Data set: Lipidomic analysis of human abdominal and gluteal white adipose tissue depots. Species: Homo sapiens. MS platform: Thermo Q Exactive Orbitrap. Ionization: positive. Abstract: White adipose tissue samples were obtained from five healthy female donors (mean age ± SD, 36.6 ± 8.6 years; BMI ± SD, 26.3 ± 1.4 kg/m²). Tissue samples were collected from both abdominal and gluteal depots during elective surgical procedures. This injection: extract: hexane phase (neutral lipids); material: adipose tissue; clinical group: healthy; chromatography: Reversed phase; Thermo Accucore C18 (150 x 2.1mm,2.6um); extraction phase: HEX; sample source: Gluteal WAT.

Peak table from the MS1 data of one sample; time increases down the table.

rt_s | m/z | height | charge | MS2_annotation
440 | 485.304 | 5.3e6 | 1 |
451 | 429.374 | 2.4e6 | 1 | C29H49O2+
451 | 469.365 | 2.3e6 | 1 |
456 | 447.348 | 2.7e7 | 1 |
456 | 461.364 | 3.0e6 | 1 | C29H49O4+
467 | 483.346 | 3.3e6 | 1 |
480 | 544.459 | 3.1e6 | 1 | C31H58O6 [M+NH4]+
480 | 537.357 | 1.9e6 | 1 |
483 | 516.427 | 9.9e6 | 1 | C29H54O6 [M+NH4]+
483 | 850.253 | 7.4e6 | 1 |
483 | 521.383 | 6.1e6 | 1 | C29H54O6 [M+Na]+
488 | 429.374 | 2.8e6 | 1 | C29H49O2+
491 | 626.217 | 2.4e6 | 1 |
507 | 950.804 | 2.2e6 | 1 |
518 | 1194.822 | 4.7e6 | 1 |
544 | 924.272 | 5.6e6 | 1 |
558 | 544.459 | 9.5e6 | 1 | C31H58O6 [M+NH4]+
558 | 549.414 | 6.2e6 | 1 | C31H58O6 [M+Na]+
558 | 572.490 | 2.5e6 | 1 |
563 | 700.236 | 2.4e6 | 1 |
568 | 536.167 | 1.0e7 | 1 |
571 | 430.381 | 5.1e6 | 1 |
571 | 452.364 | 3.1e6 | 1 |
571 | 429.374 | 2.0e6 | - |
587 | 385.347 | 3.5e6 | 1 |
603 | 998.292 | 4.6e6 | 1 |
622 | 490.427 | 3.5e6 | 1 | alpha-TOCHOPHERYL ACETATE, C31H52O3 [M+NH4]+
630 | 774.254 | 2.3e6 | 1 |
635 | 685.436 | 6.7e7 | 1 |
635 | 572.489 | 1.9e6 | 1 | TG 30:0, C33H62O6 [M+NH4]+
638 | 663.455 | 4.5e8 | 1 | Tris(2,4-di-tert-butylphenyl)phosphate, C42H63O4P [M+H]+
638 | 680.481 | 3.2e8 | 1 |
638 | 708.512 | 5.5e7 | 1 |
638 | 723.511 | 1.7e7 | 1 |
638 | 764.574 | 4.1e6 | 1 |
638 | 726.462 | 4.0e6 | 1 |
643 | 610.185 | 4.9e7 | 1 |
643 | 701.410 | 1.0e7 | 1 |
643 | 694.496 | 7.6e6 | 1 |
648 | 608.526 | 2.4e6 | 1 |
662 | 1072.310 | 4.3e6 | 1 |
667 | 537.396 | 1.9e7 | 1 |
667 | 532.441 | 9.0e6 | 1 |
667 | 560.472 | 3.4e6 | 1 |
667 | 515.414 | 3.1e6 | - |
667 | 553.370 | 2.7e6 | 1 |
707 | 684.204 | 7.8e7 | 1 |
707 | 537.537 | 1.0e7 | 1 |
707 | 559.518 | 6.4e6 | 1 |
718 | 1146.329 | 3.4e6 | 1 |
720 | 679.432 | 1.2e7 | 1 |
720 | 610.542 | 6.7e6 | 1 |
720 | 724.490 | 5.5e6 | 1 |
720 | 717.388 | 2.7e6 | 1 |
723 | 589.482 | 6.6e6 | 1 | C35H66O5 [M+Na]+
723 | 584.526 | 4.6e6 | 1 | DG 32:1, C35H66O5 [M+NH4]+
734 | 636.558 | 1.1e7 | 1 | DG 36:3, C39H70O5 [M+NH4]+
734 | 641.513 | 7.2e6 | 1 |
739 | 610.542 | 1.1e7 | 1 |
739 | 624.238 | 8.9e6 | 1 |
739 | 615.497 | 8.6e6 | 1 |
739 | 383.205 | 3.6e6 | - |
753 | 626.537 | 3.7e6 | 1 |
753 | 631.493 | 2.5e6 | 1 |
766 | 652.553 | 3.5e6 | 1 | TG 36:2, C39H70O6 [M+NH4]+
766 | 657.508 | 2.3e6 | 1 |
779 | 758.223 | 6.3e7 | 1 |
779 | 548.505 | 5.7e7 | 1 |
779 | 569.434 | 1.6e7 | 1 |
779 | 576.536 | 4.7e6 | 1 |
779 | 475.415 | 4.1e6 | 1 |
779 | 553.460 | 4.1e6 | 1 |
790 | 413.267 | 4.1e6 | 1 |
801 | 587.550 | 8.4e6 | 1 |
801 | 610.626 | 2.3e6 | 1 |
803 | 565.568 | 1.8e7 | 1 |
803 | 638.573 | 1.8e7 | 1 | DG 36:2, C39H72O5 [M+NH4]+
803 | 643.528 | 1.4e7 | 1 | C39H72O5 [M+Na]+
803 | 728.583 | 3.0e6 | 1 |
803 | 659.502 | 2.3e6 | 1 | C39H72KO5+
803 | 733.539 | 2.3e6 | 1 |
809 | 617.513 | 2.3e7 | 1 | C37H70NaO5+
809 | 612.557 | 1.8e7 | 1 | DG 34:1, C37H70O5 [M+NH4]+
809 | 662.573 | 3.8e6 | 1 | DG 38:4, C41H72O5 [M+NH4]+
809 | 633.486 | 3.5e6 | 1 | C37H70KO5+
809 | 667.528 | 2.7e6 | 1 |
817 | 698.256 | 1.3e7 | 1 |
817 | 591.497 | 2.2e6 | 1 |
828 | 628.553 | 4.3e6 | 1 | TG 34:0, C37H70O6 [M+NH4]+
830 | 680.584 | 1.9e7 | 1 | TG 38:2, C41H74O6 [M+NH4]+
830 | 391.285 | 6.6e6 | 1 |
830 | 704.583 | 2.6e6 | 1 | C43H74O6 [M+NH4]+
830 | 730.599 | 2.2e6 | 1 | C45H76O6 [M+NH4]+
836 | 578.588 | 4.0e6 | 1 | C38H76NO2+
838 | 654.568 | 2.0e7 | 1 | TG 36:1, C39H72O6 [M+NH4]+
838 | 659.523 | 1.1e7 | 1 |
838 | 682.596 | 3.5e6 | 1 |
838 | 675.497 | 2.8e6 | 1 |
846 | 706.599 | 1.0e7 | 1 | TG 40:3, C43H76O6 [M+NH4]+
846 | 628.552 | 6.3e6 | 1 | C37H70O6 [M+NH4]+
846 | 711.554 | 5.8e6 | 1 | C43H76NaO6+
846 | 633.508 | 3.4e6 | 1 | C37H70O6 [M+Na]+
849 | 832.241 | 5.0e7 | 1 |
854 | 647.460 | 1.8e8 | 1 |
854 | 680.583 | 2.5e7 | 1 | C41H78NO6+
854 | 685.538 | 1.0e7 | 1 | C41H74O6 [M+Na]+
854 | 701.512 | 4.0e6 | 1 |
854 | 708.612 | 3.1e6 | 1 |
879 | 413.267 | 4.1e6 | 1 |
887 | 772.275 | 1.1e7 | 1 |
892 | 661.539 | 3.1e6 | 1 | C39H74NaO6+
895 | 593.599 | 6.6e6 | 1 |
895 | 632.635 | 3.2e6 | 1 | C42H82NO2+
895 | 615.581 | 3.0e6 | 1 |
897 | 645.544 | 1.9e6 | 1 |
897 | 640.589 | 1.9e6 | 1 | DG 36:1, C39H74O5 [M+NH4]+
908 | 906.260 | 4.1e7 | 1 |
913 | 734.630 | 1.4e7 | 1 | TG 42:3, C45H80O6 [M+NH4]+
913 | 739.585 | 7.5e6 | 1 |
913 | 656.583 | 6.0e6 | 1 | TG 36:0, C39H74O6 [M+NH4]+
913 | 755.560 | 1.9e6 | 1 |
916 | 708.615 | 3.5e7 | 1 | TG 40:2, C43H78O6 [M+NH4]+
916 | 713.570 | 1.9e7 | 1 | C43H78NaO6+
916 | 760.646 | 6.7e6 | 1 | TG 44:4, C47H82O6 [M+NH4]+
916 | 729.544 | 4.2e6 | 1 |
916 | 765.601 | 3.7e6 | 1 |
921 | 606.619 | 6.3e6 | 1 | C40H80NO2+
921 | 628.601 | 1.9e6 | 1 |
924 | 682.599 | 6.7e7 | 1 | C41H76O6 [M+NH4]+
924 | 687.554 | 3.1e7 | 1 | C41H76O6 [M+Na]+
924 | 703.528 | 6.6e6 | 1 |
927 | 786.661 | 5.1e6 | 1 | TG 46:5, C49H84O6 [M+NH4]+
927 | 791.617 | 2.9e6 | 1 |
927 | 696.615 | 2.2e6 | 1 | TG 39:1, C42H78O6 [M+NH4]+
932 | 656.584 | 7.0e6 | 1 | TG 36:0, C39H74O6 [M+NH4]+
935 | 661.539 | 3.8e6 | 1 |
946 | 722.631 | 2.1e6 | 1 | TG 41:2, C44H80O6 [M+NH4]+
948 | 846.294 | 8.0e6 | 1 |
948 | 810.662 | 1.9e6 | 1 | TG 48:7, C51H84O6 [M+NH4]+
962 | 838.748 | 2.5e6 | 1 |
962 | 620.635 | 1.9e6 | 1 | C41H82NO2+
964 | 980.279 | 4.6e7 | 1 |
967 | 715.585 | 2.3e7 | 1 | C43H80O6 [M+Na]+
967 | 731.560 | 4.6e6 | 1 |
972 | 684.615 | 2.7e7 | 1 | TG 38:0, C41H78O6 [M+NH4]+
972 | 862.750 | 1.1e7 | 1 | C53H100NO7+
972 | 689.570 | 7.9e6 | 1 | C41H78O6 [M+Na]+
972 | 867.705 | 7.1e6 | 1 |
972 | 812.677 | 4.4e6 | 1 | C51H86O6 [M+NH4]+
975 | 914.781 | 7.4e6 | 1 |
975 | 919.737 | 4.8e6 | 1 |
975 | 777.601 | 2.4e6 | 1 |
978 | 764.671 | 1.1e7 | 1 |
978 | 772.645 | 1.0e7 | 1 |
978 | 836.734 | 4.7e6 | 1 |
978 | 841.689 | 3.0e6 | 1 |
980 | 824.677 | 4.3e6 | 1 | C52H90NO6+
980 | 906.776 | 3.9e6 | 1 |
983 | 741.601 | 2.9e7 | 1 |
983 | 888.766 | 1.4e7 | 1 | C55H102NO7+
983 | 893.721 | 8.2e6 | 1 | C55H98NaO7+
983 | 746.630 | 8.2e6 | 1 | C46H84NO6+
986 | 736.646 | 1.1e8 | 1 |
986 | 710.630 | 6.7e7 | 1 | TG 40:1, C43H80O6 [M+NH4]+
986 | 798.661 | 1.6e7 | 1 | C50H88NO6+
986 | 757.575 | 5.9e6 | 1 |
989 | 788.677 | 6.4e7 | 1 | TG 46:4, C49H86O6 [M+NH4]+
989 | 793.632 | 1.8e7 | 1 | C49H86NaO6+
989 | 809.607 | 4.3e6 | 1 |
989 | 803.616 | 3.1e6 | 1 |
994 | 838.693 | 6.3e6 | 1 |
997 | 762.662 | 6.7e7 | 1 | TG 44:3, C47H84O6 [M+NH4]+
997 | 814.693 | 3.2e7 | 1 | TG 48:5, C51H88O6 [M+NH4]+
997 | 767.617 | 2.1e7 | 1 | C47H84NaO6+
997 | 783.591 | 4.2e6 | 1 |
997 | 634.651 | 4.0e6 | 1 | C42H84NO2+
997 | 843.648 | 2.1e6 | 1 |
999 | 819.648 | 1.1e7 | 1 | C51H88NaO6+
999 | 835.623 | 2.5e6 | 1 |
1002 | 812.677 | 1.0e7 | 1 | TG 48:6, C51H86O6 [M+NH4]+
1002 | 864.709 | 6.7e6 | 1 |
1002 | 817.633 | 4.2e6 | 1 | C51H86O6 [M+Na]+
1002 | 890.725 | 3.1e6 | 1 |
1002 | 869.664 | 2.6e6 | 1 |
1005 | 920.312 | 5.7e6 | 1 |
1007 | 724.646 | 9.6e6 | 1 | TG 41:1, C44H82O6 [M+NH4]+
1007 | 729.601 | 4.1e6 | 1 | C44H82NaO6+
1010 | 698.630 | 4.0e6 | 1 | C42H84NO6+
1013 | 776.677 | 7.4e6 | 1 | TG 45:3, C48H86O6 [M+NH4]+
1013 | 755.617 | 4.1e6 | 1 | C46H84O6 [M+Na]+
1013 | 781.633 | 3.1e6 | 1 |
1015 | 1054.299 | 4.3e7 | 1 |
1015 | 750.662 | 9.6e6 | 1 | TG 43:2, C46H84O6 [M+NH4]+
1018 | 845.664 | 7.4e6 | 1 |
1021 | 897.750 | 7.3e6 | 1 |
1023 | 869.721 | 6.5e6 | 1 | C53H98NaO7+
1023 | 699.597 | 4.8e6 | 1 |
1023 | 897.695 | 3.4e6 | 1 | C57H94O6 [M+Na]+
1023 | 916.741 | 2.5e6 | 1 |
1023 | 721.579 | 2.1e6 | 1 |
1026 | 866.778 | 8.2e6 | 1 |
1026 | 871.679 | 4.6e6 | 1 |
1026 | 871.735 | 4.6e6 | 1 |
1029 | 942.755 | 3.2e6 | 1 | C61H96O6 [M+NH4]+
1029 | 803.695 | 2.9e6 | - |
1029 | 908.791 | 2.2e6 | 1 |
1029 | 843.716 | 1.9e6 | - |
1032 | 916.797 | 2.4e7 | 1 |
1032 | 921.752 | 1.1e7 | 1 |
1032 | 838.749 | 3.8e6 | 1 |
1034 | 769.632 | 3.1e7 | 1 |
1034 | 785.607 | 5.3e6 | 1 |
1037 | 743.617 | 2.6e7 | 1 |
1037 | 895.736 | 1.5e7 | 1 |
1037 | 759.591 | 4.0e6 | 1 |
1037 | 521.458 | 2.1e6 | 1 |
1040 | 738.662 | 2.7e8 | 1 | TG 42:1, C45H84O6 [M+NH4]+
1040 | 890.781 | 4.9e7 | 1 | C55H100O7 [M+NH4]+
1040 | 840.708 | 2.2e7 | 1 | TG 50:6, C53H90O6 [M+NH4]+
1040 | 864.766 | 1.2e7 | 1 | C53H98O7 [M+NH4]+
1040 | 826.692 | 1.0e7 | 1 |
1040 | 493.426 | 2.6e6 | 1 |
1042 | 790.693 | 4.3e8 | 1 | TG 46:3, C49H88O6 [M+NH4]+
1042 | 795.648 | 3.3e7 | 1 | C49H88O6 [M+Na]+
1042 | 811.623 | 6.5e6 | 1 |
1042 | 808.703 | 2.1e6 | 1 | C49H94NO7+
1042 | 519.442 | 1.9e6 | 1 |
1045 | 465.395 | 1.9e6 | 1 |
1047 | 764.678 | 3.7e8 | 1 |
1047 | 816.708 | 3.3e8 | 1 |
1047 | 712.646 | 1.2e8 | 1 | TG 40:0, C43H82O6 [M+NH4]+
1047 | 800.677 | 4.8e7 | 1 | C50H90NO6+
1047 | 717.601 | 7.9e6 | 1 | C43H82O6 [M+Na]+
1047 | 834.719 | 2.6e6 | 1 |
1047 | 467.410 | 2.5e6 | 1 |
1050 | 837.640 | 4.8e6 | 1 |
1050 | 805.634 | 2.3e6 | 1 |
1050 | 916.741 | 2.1e6 | 1 |
1053 | 828.707 | 3.9e6 | 1 | TG 49:5, C52H90O6 [M+NH4]+
1053 | 995.333 | 2.9e6 | 1 |
1053 | 994.331 | 2.8e6 | - |
1053 | 816.789 | 2.0e6 | 1 |
1055 | 842.724 | 2.5e8 | 1 | TG 50:5, C53H92O6 [M+NH4]+
1055 | 821.663 | 2.5e7 | 1 |
1055 | 847.679 | 2.1e7 | 1 |
1055 | 863.654 | 4.2e6 | 1 |
1055 | 904.796 | 3.1e6 | 1 |
1058 | 880.717 | 3.0e7 | 1 |
1058 | 774.662 | 7.1e6 | 1 | C48H84O6 [M+NH4]+
1058 | 906.810 | 2.1e6 | - |
1058 | 863.692 | 2.1e6 | 1 |
1058 | 885.671 | 2.0e6 | 1 |
1061 | 854.725 | 5.0e6 | 1 | TG 51:6, C54H92O6 [M+NH4]+
1063 | 868.740 | 2.2e8 | 1 |
1063 | 1128.317 | 4.6e7 | 1 |
1063 | 866.724 | 4.4e7 | 1 | TG 52:7, C55H92O6 [M+NH4]+
1063 | 871.682 | 4.3e6 | 1 | C55H92NaO6+
1063 | 968.771 | 3.0e6 | 1 | TG 60:12, C63H98O6 [M+NH4]+
1066 | 918.755 | 4.0e7 | 1 |
1066 | 923.711 | 3.5e6 | 1 |
1066 | 878.781 | 2.6e6 | 1 |
1066 | 860.734 | 2.2e6 | 1 |
1071 | 778.693 | 5.0e7 | 1 | TG 45:2, C48H88O6 [M+NH4]+
1071 | 892.740 | 4.5e7 | 1 | TG 54:8, C57H94O6 [M+NH4]+
1071 | 840.709 | 3.3e7 | 1 | TG 50:6, C53H90O6 [M+NH4]+
1071 | 897.694 | 4.1e6 | 1 |
1071 | 845.665 | 3.4e6 | 1 |
1074 | 894.756 | 1.6e8 | - |
1074 | 942.756 | 3.2e6 | 1 | C61H100NO6+
1074 | 886.748 | 2.2e6 | 1 |
1076 | 752.678 | 5.0e7 | 1 | TG 43:1, C46H86O6 [M+NH4]+
1076 | 830.724 | 3.5e7 | 1 | TG 49:4, C52H92O6 [M+NH4]+
1076 | 944.771 | 2.5e7 | 1 | TG 58:10, C61H98O6 [M+NH4]+
1076 | 899.711 | 1.7e7 | 1 |
1076 | 920.826 | 1.4e7 | 1 |
1076 | 757.633 | 6.5e6 | 1 | C46H86NaO6+
1076 | 835.680 | 4.2e6 | 1 | C52H92O6 [M+Na]+
1076 | 925.781 | 4.0e6 | 1 |
1079 | 804.709 | 5.6e7 | 1 | TG 47:3, C50H90O6 [M+NH4]+
1079 | 809.665 | 7.2e6 | 1 |
1079 | 783.649 | 5.9e6 | 1 | C48H88O6 [M+Na]+
1079 | 924.774 | 4.0e6 | - |
1079 | 915.684 | 3.6e6 | 1 |
1079 | 949.726 | 3.1e6 | 1 |
1081 | 726.662 | 1.7e7 | 1 | TG 41:0, C44H84O6 [M+NH4]+
1081 | 731.618 | 2.2e6 | 1 |
1084 | 873.695 | 2.1e7 | 1 |
1084 | 894.808 | 1.6e7 | 1 |
1084 | 889.669 | 4.4e6 | 1 |
1084 | 994.787 | 3.8e6 | 1 | TG 62:13, C65H100O6 [M+NH4]+
1087 | 856.740 | 2.2e7 | 1 | TG 51:5, C54H94O6 [M+NH4]+
1087 | 861.695 | 2.6e6 | 1 |
1089 | 895.759 | 9.6e7 | 1 |
1089 | 892.797 | 2.6e7 | 1 | C55H106NO7+
1089 | 918.812 | 1.8e7 | 1 |
1089 | 906.755 | 5.5e6 | 1 | TG 55:8, C58H96O6 [M+NH4]+
1089 | 901.717 | 4.0e6 | 1 |
1092 | 968.771 | 8.3e6 | 1 | TG 60:12, C63H98O6 [M+NH4]+
1092 | 832.733 | 6.6e6 | - |
1094 | 823.679 | 4.7e7 | 1 |
1094 | 839.653 | 7.7e6 | 1 |
1094 | 883.759 | 7.7e6 | - |
1094 | 880.740 | 5.7e6 | 1 |
1094 | 891.668 | 3.4e6 | - |
1094 | 862.749 | 2.6e6 | 1 | C53H100NO7+
1097 | 818.661 | 5.5e6 | - |
1097 | 866.779 | 3.6e6 | 1 |
1097 | 932.771 | 1.9e6 | 1 | TG 57:9, C60H98O6 [M+NH4]+
1100 | 792.709 | 9.5e8 | 1 |
1100 | 797.664 | 3.2e7 | 1 |
1100 | 547.473 | 6.8e6 | 1 | C35H63O4+
1100 | 813.638 | 5.0e6 | 1 |
1100 | 575.505 | 3.2e6 | 1 |
1100 | 932.830 | 2.8e6 | 1 |
1102 | 849.695 | 3.2e7 | 1 |
1102 | 865.668 | 4.4e6 | - |
1102 | 792.650 | 3.8e6 | 1 |
1102 | 917.680 | 2.3e6 | 1 |
1102 | 793.774 | 1.9e6 | - |
1105 | 844.740 | 1.1e9 | 1 | TG 50:4, C53H94O6 [M+NH4]+
1105 | 792.786 | 4.9e6 | 1 |
1105 | 836.735 | 4.4e6 | 1 |
1105 | 493.426 | 3.8e6 | 1 | C31H57O4+
1105 | 549.490 | 3.6e6 | 1 |
1107 | 818.725 | 1.2e9 | 1 |
1107 | 766.693 | 5.4e8 | 1 | TG 44:1, C47H88O6 [M+NH4]+
1107 | 521.457 | 6.2e6 | 1 | C33H61O4+
1107 | 844.806 | 3.6e6 | - |
1107 | 519.441 | 3.2e6 | 1 | C33H59O4+
1107 | 573.488 | 3.0e6 | 1 |
1110 | 771.648 | 1.5e7 | 1 | C47H88O6 [M+Na]+
1110 | 906.808 | 3.6e6 | 1 |
1110 | 787.624 | 2.3e6 | 1 |
1110 | 577.519 | 2.1e6 | 1 |
1113 | 870.686 | 4.4e6 | 1 |
1115 | 740.678 | 1.5e8 | 1 |
1115 | 970.786 | 6.0e6 | 1 | C63H104NO6+
1115 | 495.442 | 3.5e6 | 1 |
1115 | 467.411 | 2.4e6 | 1 |
1115 | 523.473 | 2.2e6 | 1 |
1118 | 870.755 | 8.1e8 | 1 | TG 52:5, C55H96O6 [M+NH4]+
1118 | 944.770 | 6.1e6 | 1 | C61H102NO6+
1118 | 745.632 | 4.9e6 | 1 |
1121 | 828.709 | 2.9e6 | 1 |
1121 | 587.554 | 2.6e6 | 1 |
1121 | 870.642 | 1.9e6 | - |
1123 | 914.782 | 2.4e6 | 1 |
1126 | 896.771 | 8.4e8 | 1 | TG 54:6, C57H98O6 [M+NH4]+
1126 | 901.726 | 2.6e7 | 1 | C57H98O6 [M+Na]+
1126 | 897.700 | 2.4e6 | - |
1126 | 897.848 | 2.2e6 | - |
1128 | 882.754 | 1.2e7 | - | TG 53:6, C56H96O6 [M+NH4]+
1128 | 899.713 | 6.5e6 | 1 |
1131 | 894.755 | 1.7e8 | 1 |
1131 | 946.786 | 1.0e8 | 1 |
1131 | 888.767 | 4.3e6 | 1 | C55H98O7 [M+NH4]+
1131 | 951.740 | 3.6e6 | 1 |
1136 | 806.725 | 2.0e8 | 1 | TG 47:2, C50H92O6 [M+NH4]+
1136 | 868.740 | 8.0e7 | 1 | TG 52:6, C55H94O6 [M+NH4]+
1136 | 875.710 | 2.8e7 | 1 | C55H96O6 [M+Na]+
1136 | 908.771 | 1.3e7 | 1 | TG 55:7, C58H98O6 [M+NH4]+
1136 | 891.687 | 4.7e6 | 1 |
1136 | 873.694 | 2.8e6 | 1 | C55H94NaO6+
1139 | 920.771 | 2.5e8 | 1 |
1139 | 925.725 | 9.6e6 | 1 |
1139 | 972.801 | 8.5e6 | 1 | C63H106NO6+
1139 | 811.680 | 8.2e6 | 1 | C50H92O6 [M+Na]+
1139 | 941.705 | 1.9e6 | 1 |
1141 | 780.709 | 1.1e8 | 1 | TG 45:1, C48H90O6 [M+NH4]+
1141 | 785.663 | 4.8e6 | 1 | C48H90NaO6+
1144 | 832.741 | 2.5e8 | 1 | TG 49:3, C52H94O6 [M+NH4]+
1144 | 837.695 | 1.2e7 | 1 | C52H94NaO6+
1144 | 912.763 | 2.3e6 | 1 |
1147 | 900.791 | 8.5e6 | 1 |
1147 | 903.734 | 5.7e6 | 1 |
1147 | 804.780 | 3.0e6 | 1 |
1149 | 858.756 | 1.8e8 | 1 | TG 51:4, C54H96O6 [M+NH4]+
1149 | 884.771 | 9.1e7 | 1 |
1149 | 754.693 | 3.3e7 | 1 | TG 43:0, C46H88O6 [M+NH4]+
1149 | 863.711 | 8.7e6 | 1 | C54H96O6 [M+Na]+
1149 | 917.701 | 4.5e6 | 1 |
1149 | 889.727 | 4.3e6 | 1 |
1149 | 896.678 | 2.9e6 | - |
1149 | 759.650 | 2.0e6 | 1 | C46H88NaO6+
1152 | 922.786 | 3.4e8 | 1 | TG 56:7, C59H100O6 [M+NH4]+
1152 | 948.802 | 1.2e8 | 1 |
1152 | 927.741 | 1.4e7 | 1 | C59H100O6 [M+Na]+
1152 | 934.787 | 1.1e7 | 1 | TG 57:8, C60H100O6 [M+NH4]+
1152 | 953.755 | 4.6e6 | 1 |
1152 | 920.826 | 3.9e6 | 1 |
1152 | 943.710 | 2.5e6 | 1 |
1154 | 922.690 | 2.0e6 | - |
1157 | 851.710 | 5.4e7 | 1 | C53H96O6 [M+Na]+
1157 | 867.683 | 6.1e6 | 1 |
1157 | 919.697 | 3.0e6 | 1 |
1160 | 846.756 | 2.4e9 | 1 | TG 50:3, C53H96O6 [M+NH4]+
1160 | 575.505 | 1.1e7 | 1 |
1160 | 547.473 | 8.7e6 | 1 | C35H63O4+
1160 | 829.729 | 3.1e6 | - | C53H97O6+
1162 | 603.535 | 2.1e6 | - | C39H72O5 [M+H-H2O]+
